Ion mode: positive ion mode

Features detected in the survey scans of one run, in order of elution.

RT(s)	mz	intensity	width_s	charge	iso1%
580	113.967	3.8e1	14	-	-
580	149.953	1.8e1	6	-	-
581	144.979	1.3e1	5	-	-
581	112.973	1.2e1	4	-	-
581	110.975	3.5e0	5	-	-
582	139.975	1.2e1	5	-	-
582	204.968	8.1e0	4	-	-
582	117.956	6.1e0	4	-	-
583	115.972	1.2e1	2	-	-
584	165.985	1.7e1	5	-	-
584	246.933	5.1e0	4	-	-
585	143.959	2.3e1	3	-	-
585	112.520	2.8e1	11	-	-
585	139.982	2.3e1	6	-	-
585	113.014	1.8e1	4	-	-
585	201.001	1.6e1	4	-	-
585	102.030	1.2e1	6	-	-
587	110.522	1.5e1	3	-	-
588	101.085	9.9e0	5	-	-
589	139.032	1.2e1	5	-	-
589	128.955	4.4e1	5	-	-
589	159.974	2.9e1	6	-	-
589	158.006	2.4e1	6	-	-
590	131.961	6.1e0	8	-	-
590	303.891	2.7e1	5	-	-
591	110.021	7.2e1	80	-	-
591	221.054	7.1e0	4	-	-
592	100.510	3.1e1	12	-	-
592	143.061	5.1e0	4	-	-
592	241.885	5.4e1	15	-	-
593	169.992	1.0e1	3	-	-
593	241.891	4.5e1	4	-	-
593	143.966	3.2e1	6	-	-
593	113.015	2.4e1	6	-	-
593	158.013	2.4e1	6	-	-
594	187.962	1.5e1	5	-	-
595	110.021	8.0e1	3	-	-
595	113.968	4.0e1	11	-	-
596	101.042	7.4e0	3	-	-
597	142.960	1.4e1	4	-	-
